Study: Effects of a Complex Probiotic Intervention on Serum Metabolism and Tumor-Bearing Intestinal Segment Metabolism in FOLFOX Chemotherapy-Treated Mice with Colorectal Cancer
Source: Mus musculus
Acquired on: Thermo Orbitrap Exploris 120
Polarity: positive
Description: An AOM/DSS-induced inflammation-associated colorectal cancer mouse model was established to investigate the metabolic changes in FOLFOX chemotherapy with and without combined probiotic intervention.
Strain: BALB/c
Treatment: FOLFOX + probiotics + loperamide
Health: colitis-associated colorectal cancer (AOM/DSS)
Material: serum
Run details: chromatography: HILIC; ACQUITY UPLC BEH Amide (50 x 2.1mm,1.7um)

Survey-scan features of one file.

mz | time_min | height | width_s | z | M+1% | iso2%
174.074 | 0.70 | 2.7e5 | 15 | - | - | -
918.608 | 0.70 | 2.5e5 | 3 | - | - | -
503.315 | 0.70 | 2.4e5 | 3 | - | - | -
849.562 | 0.70 | 2.1e5 | 11 | - | - | -
802.591 | 0.71 | 2.1e6 | 7 | 1 | 54 | -
866.624 | 0.71 | 1.1e6 | 5 | 1 | 60 | -
807.634 | 0.71 | 8.0e5 | 5 | - | - | -
158.060 | 0.71 | 6.8e5 | 29 | - | - | -
90.091 | 0.71 | 6.4e5 | 42 | - | - | -
99.092 | 0.71 | 6.4e5 | 25 | - | - | -
429.373 | 0.71 | 3.8e5 | 25 | - | - | -
845.530 | 0.71 | 3.3e5 | 19 | - | - | -
828.680 | 0.71 | 3.2e5 | 7 | - | - | -
113.071 | 0.71 | 2.7e5 | 9 | - | - | -
421.259 | 0.71 | 2.3e5 | 10 | - | - | -
199.180 | 0.71 | 2.2e5 | 34 | - | - | -
89.843 | 0.71 | 2.0e5 | 8 | - | - | -
300.202 | 0.71 | 1.9e5 | 20 | - | - | -
521.337 | 0.71 | 1.8e5 | 9 | - | - | -
279.093 | 0.71 | 1.8e5 | 33 | - | - | -
279.083 | 0.71 | 1.7e5 | 3 | - | - | -
288.253 | 0.71 | 1.6e5 | 15 | - | - | -
228.196 | 0.71 | 1.5e5 | 30 | - | - | -
804.605 | 0.72 | 9.4e5 | 8 | - | - | -
169.076 | 0.72 | 8.8e5 | 31 | - | - | -
842.623 | 0.72 | 6.8e5 | 6 | 1 | 60 | -
83.060 | 0.72 | 6.3e5 | 45 | - | - | -
122.081 | 0.72 | 5.6e5 | 31 | - | - | -
318.300 | 0.72 | 4.9e5 | 8 | - | - | -
272.186 | 0.72 | 4.8e5 | 13 | - | - | -
146.060 | 0.72 | 4.4e5 | 29 | - | - | -
872.557 | 0.72 | 3.4e5 | 9 | 1 | 50 | -
246.133 | 0.72 | 3.3e5 | 8 | - | - | -
149.071 | 0.72 | 3.1e5 | 25 | - | - | -
829.556 | 0.72 | 3.0e5 | 21 | - | - | -
81.045 | 0.72 | 2.6e5 | 33 | - | - | -
401.261 | 0.72 | 2.3e5 | 7 | - | - | -
205.118 | 0.72 | 2.2e5 | 3 | - | - | -
584.473 | 0.72 | 2.2e5 | 46 | - | - | -
101.071 | 0.72 | 1.9e5 | 35 | - | - | -
